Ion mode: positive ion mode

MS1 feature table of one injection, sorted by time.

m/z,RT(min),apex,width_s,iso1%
299.082,0.10,6.4e0,4,-
195.917,0.12,8.1e0,4,-
299.866,0.14,1.5e1,11,-
489.763,0.14,7.1e0,7,-
326.860,0.14,7.1e0,7,-
435.753,0.15,1.1e1,7,-
190.918,0.15,8.1e0,9,-
196.006,0.15,7.1e0,5,-
427.755,0.15,6.1e0,7,-
298.860,0.17,2.3e1,10,-
450.759,0.17,1.1e1,8,-
392.755,0.17,4.1e0,9,-
390.909,0.19,4.2e0,7,-
283.851,0.20,8.5e0,10,-
105.968,0.22,8.1e0,8,-
427.741,0.22,7.1e0,12,-
106.994,0.22,6.1e0,7,-
444.763,0.24,2.1e1,12,-
158.002,0.24,1.7e1,7,-
109.969,0.24,1.5e1,6,-
431.743,0.24,1.1e1,11,-
268.893,0.24,9.1e0,4,-
552.665,0.24,8.6e0,9,-
131.946,0.24,4.1e0,9,-
469.729,0.26,6.1e0,11,-
126.970,0.27,1.7e1,19,-
433.750,0.27,1.4e1,7,-
285.851,0.27,1.0e1,6,-
554.664,0.27,6.2e0,13,-
419.905,0.27,6.1e0,7,-
643.604,0.27,5.4e0,8,-
602.620,0.27,5.1e0,12,-
338.816,0.27,3.0e0,9,-
117.936,0.29,1.7e1,18,-
407.755,0.29,1.5e1,14,-
223.067,0.29,1.4e1,6,-
155.973,0.31,1.8e1,14,-
423.754,0.31,9.1e0,12,-
236.944,0.31,9.1e0,12,-
110.975,0.32,1.5e1,12,-
490.752,0.32,8.8e0,6,-
171.151,0.32,7.1e0,6,-
153.965,0.34,1.2e1,15,-
211.434,0.34,1.2e1,16,-
153.130,0.34,1.2e1,5,-
397.750,0.34,9.0e0,6,-
406.761,0.36,1.6e1,8,-
130.967,0.36,1.4e1,19,-
133.974,0.37,1.6e1,9,-
163.970,0.37,1.3e1,12,-
445.777,0.37,1.0e1,11,-
179.072,0.37,8.1e0,14,-
190.976,0.37,7.1e0,10,-
601.645,0.37,4.1e0,6,-
267.899,0.39,2.4e1,21,-
298.085,0.39,1.6e1,8,-
439.764,0.39,1.2e1,7,-
119.960,0.39,9.8e0,16,-
466.713,0.39,7.1e0,10,-
185.990,0.41,2.0e1,15,-
287.847,0.41,1.3e1,10,-
195.914,0.41,7.6e0,10,-
104.957,0.41,7.1e0,9,-
151.076,0.41,5.1e0,9,-
188.983,0.43,1.6e1,21,-
375.829,0.43,1.3e1,9,-
101.509,0.43,1.0e1,17,-
118.959,0.44,1.7e1,11,-
666.590,0.44,5.1e0,13,-
158.005,0.46,2.2e1,23,-
178.993,0.46,1.7e1,20,-
113.967,0.46,1.7e1,8,-
308.883,0.46,6.1e0,10,-
429.732,0.48,1.0e1,9,-
102.126,0.48,3.0e0,7,-
111.025,0.48,3.0e0,7,-
187.984,0.49,1.6e1,8,-
404.752,0.49,1.6e1,14,-
153.960,0.49,1.5e1,7,-
467.701,0.49,4.1e0,7,-
113.940,0.51,1.5e1,12,-
306.893,0.51,1.5e1,8,-
444.780,0.51,1.2e1,6,-
448.762,0.51,1.1e1,7,-
433.740,0.51,9.1e0,10,-
378.785,0.51,5.3e0,8,-
114.072,0.51,5.1e0,14,-
256.852,0.53,1.0e1,8,-
102.968,0.54,2.2e1,26,-
133.979,0.54,1.5e1,9,-
109.971,0.56,1.6e1,13,-
105.963,0.56,1.3e1,10,-
195.913,0.56,1.0e1,7,-
135.971,0.58,1.0e1,11,-
112.961,0.58,9.4e0,8,-
620.633,0.58,4.1e0,8,-
188.421,0.58,3.8e0,11,-
405.745,0.60,1.7e1,5,-
223.066,0.60,1.6e1,14,-
446.771,0.60,1.5e1,7,-
397.742,0.60,5.1e0,6,-
119.963,0.61,1.1e1,7,-
451.761,0.61,9.8e0,17,-
127.967,0.61,9.5e0,7,-
185.989,0.63,2.2e1,6,-
135.976,0.63,9.1e0,16,-
313.909,0.63,5.5e0,9,-
385.819,0.68,1.0e1,5,-
238.890,0.73,2.6e1,6,-
746.980,0.94,2.6e1,7,-
297.088,0.95,2.6e1,20,-
143.036,0.95,2.4e1,8,-
473.048,0.95,2.0e1,9,-
282.992,0.97,2.6e1,11,-
288.036,0.99,2.7e1,4,-
264.963,0.99,2.7e1,11,-
201.964,1.04,2.2e1,8,-
287.963,1.04,2.2e1,12,-
448.851,1.05,2.5e1,10,-
171.972,1.07,2.3e1,6,-
189.956,1.07,2.2e1,10,-
373.953,1.07,1.7e1,6,-
127.968,1.07,1.6e1,18,-
125.968,1.09,2.5e1,8,-
361.970,1.09,2.4e1,11,-
303.935,1.09,2.0e1,6,-
248.967,1.09,1.9e1,9,-
586.878,1.11,2.7e1,7,-
175.025,1.11,2.3e1,8,-
108.968,1.11,1.0e1,5,-
264.968,1.12,2.5e1,10,-
126.973,1.14,1.9e1,22,-
113.025,1.16,2.6e1,15,-
289.979,1.16,1.9e1,10,-
115.041,1.16,1.1e1,16,-
160.981,1.17,1.9e1,5,-
536.877,1.17,1.9e1,7,-
172.980,1.17,1.7e1,14,-
589.881,1.19,1.8e1,7,-
133.976,1.21,1.2e1,15,-
100.963,1.22,2.3e1,12,-
128.953,1.22,1.9e1,18,-
130.967,1.24,1.1e1,10,-
153.129,1.24,1.0e1,6,-
138.977,1.31,2.5e1,22,-
116.954,1.31,2.2e1,10,-
108.964,1.31,1.6e1,14,-
161.972,1.31,1.5e1,7,-
114.040,1.34,2.3e1,9,-
110.978,1.34,1.3e1,8,-
407.008,1.38,2.6e1,8,-
641.031,1.38,2.1e1,6,-
533.983,1.38,1.9e1,8,-
534.983,1.39,1.9e1,6,-
466.966,1.43,2.8e1,7,-
157.013,1.43,1.9e1,9,-
127.042,1.45,1.8e1,14,-
100.014,1.46,2.1e1,13,-
127.970,1.46,7.6e0,5,-
253.962,1.50,6.1e0,7,-
147.952,1.51,2.4e1,7,-
155.972,1.51,1.9e1,9,-
101.010,1.51,1.9e1,6,-
116.955,1.51,1.8e1,6,-
128.951,1.51,1.3e1,9,-
178.993,1.51,1.1e1,7,-
124.964,1.53,7.7e0,7,-
253.973,1.55,1.4e1,7,-
109.973,1.55,1.3e1,5,-
229.968,1.56,2.7e1,4,-
223.069,1.56,1.5e1,10,-
223.993,1.56,1.4e1,13,-
371.847,1.58,1.0e1,9,-
128.029,1.58,9.1e0,8,-
163.102,1.60,1.3e1,10,-
221.086,1.60,1.0e1,11,-
146.065,1.63,1.4e1,12,-
127.972,1.63,1.2e1,8,-
103.967,1.65,2.4e1,10,-
113.967,1.67,2.0e1,6,-
298.091,1.67,1.7e1,10,-
435.752,1.68,1.7e1,7,-
109.967,1.68,1.1e1,22,-
133.976,1.70,1.7e1,10,-
130.969,1.70,1.5e1,15,-
442.779,1.70,1.2e1,7,-
257.854,1.73,1.2e1,8,-
429.738,1.73,1.0e1,4,-
113.943,1.75,1.6e1,11,-
126.971,1.75,1.5e1,20,-
133.932,1.75,7.4e0,8,-
260.888,1.77,1.1e1,6,-
163.963,1.77,1.1e1,19,-
283.049,1.77,6.3e0,7,-
189.981,1.77,6.3e0,5,-
281.057,1.79,2.4e1,10,-
302.853,1.79,1.2e1,5,-
250.866,1.79,1.1e1,9,-
103.964,1.80,2.2e1,30,-
223.066,1.80,1.5e1,16,-
